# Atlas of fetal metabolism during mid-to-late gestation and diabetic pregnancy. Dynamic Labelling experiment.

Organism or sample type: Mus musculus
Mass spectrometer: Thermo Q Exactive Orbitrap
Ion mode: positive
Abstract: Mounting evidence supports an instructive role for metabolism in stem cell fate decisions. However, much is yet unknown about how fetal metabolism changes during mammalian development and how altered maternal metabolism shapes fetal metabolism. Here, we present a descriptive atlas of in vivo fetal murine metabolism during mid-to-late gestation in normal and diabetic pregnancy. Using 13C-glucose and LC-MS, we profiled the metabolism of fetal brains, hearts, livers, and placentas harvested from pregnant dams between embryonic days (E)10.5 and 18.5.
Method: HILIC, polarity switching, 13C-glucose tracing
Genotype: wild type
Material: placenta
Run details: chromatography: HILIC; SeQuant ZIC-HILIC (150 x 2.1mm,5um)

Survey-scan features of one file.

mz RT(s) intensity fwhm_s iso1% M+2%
452.319 728 2.4e3 24 - -
347.141 731 3.6e4 24 15 -
369.123 731 1.1e4 24 - -
509.193 731 9.9e3 24 - -
161.120 731 5.9e3 17 - -
163.107 731 5.0e3 17 - -
396.914 731 4.3e3 107 - -
319.160 731 3.2e3 17 - -
290.883 735 7.2e3 117 - -
165.091 735 2.6e3 62 - -
130.032 735 2.2e3 41 - -
372.214 738 4.2e4 20 14 -
183.110 738 3.9e4 20 - -
205.092 738 2.5e4 20 - -
98.097 738 1.7e4 24 - -
116.107 738 1.6e4 24 - -
245.084 738 9.8e3 20 - -
162.125 738 9.4e3 20 - -
143.117 738 9.4e3 20 - -
184.919 738 5.3e3 171 - -
344.890 738 5.3e3 117 - -
378.873 738 3.8e3 93 - -
273.959 738 3.4e3 68 - -
137.071 738 2.6e3 58 - -
426.839 738 2.5e3 38 - -
234.917 742 5.8e4 120 - -
274.909 742 3.5e4 117 - -
380.873 742 6.9e3 79 - -
146.925 742 5.7e3 123 - -
256.058 742 5.6e3 388 - -
438.839 742 5.3e3 82 - -
382.875 742 5.1e3 96 - -
422.864 742 4.9e3 85 - -
297.959 742 4.6e3 82 - -
366.872 742 4.4e3 114 - -
311.055 742 4.2e3 14 - -
311.944 742 3.9e3 79 - -
326.880 742 3.8e3 86 - -
180.963 742 3.5e3 82 - -
300.896 742 3.4e3 27 - -
378.899 742 3.2e3 79 - -
114.128 742 3.2e3 65 - -
256.983 742 3.1e3 31 - -
376.016 742 3.0e3 90 - -
460.821 742 2.9e3 24 - -
444.846 742 2.6e3 24 - -
170.081 742 2.6e3 34 - -
110.105 742 2.5e3 38 - -
228.006 742 2.4e3 75 - -
245.148 742 2.3e3 14 - -
168.945 745 3.4e4 123 - -
250.891 745 1.1e4 123 - -
202.933 745 5.5e3 110 - -
357.988 745 4.6e3 107 - -
300.884 745 4.1e3 110 - -
212.164 745 3.4e3 100 - -
76.076 745 3.4e3 13 - -
126.055 745 3.3e3 31 - -
304.880 745 3.2e3 65 - -
193.001 745 2.7e3 55 - -
221.016 745 2.5e3 48 - -
340.881 749 1.5e4 114 - -
362.896 749 3.0e3 62 - -
274.993 749 2.9e3 41 - -
145.133 749 2.6e3 31 - -
117.102 752 2.3e4 27 - -
296.925 752 1.3e4 89 - -
235.169 752 4.8e3 214 - -
316.187 752 4.0e3 165 - -
452.878 752 3.4e3 78 - -
360.863 752 3.4e3 65 - -
218.149 752 2.9e3 14 - -
103.087 755 8.9e3 34 - -
202.068 755 5.2e3 114 - -
351.936 755 4.6e3 95 - -
322.909 755 4.5e3 114 - -
97.040 755 3.1e3 110 - -
115.964 755 2.4e3 20 - -
143.039 759 6.7e4 20 5 -
193.094 759 6.2e4 75 10 -
664.782 759 3.5e4 33 74 -
261.120 759 1.4e4 82 - -
236.080 759 3.6e3 56 - -
249.184 759 3.1e3 23 - -
187.107 759 3.0e3 75 - -
388.021 762 6.5e4 17 - -
206.151 762 4.0e4 27 26 -
286.054 762 3.9e4 13 - -
276.070 762 3.7e4 17 - -
410.003 762 3.1e4 17 - -
555.144 762 3.1e4 13 - -
258.060 762 2.2e4 13 - -
360.031 762 2.0e4 13 - -
209.068 762 1.7e4 20 - -
431.985 762 1.4e4 17 - -
194.044 762 1.3e4 13 - -
335.156 762 5.2e3 88 - -
234.089 762 4.8e3 75 - -
375.935 762 3.6e3 75 - -
212.115 762 3.5e3 20 - -
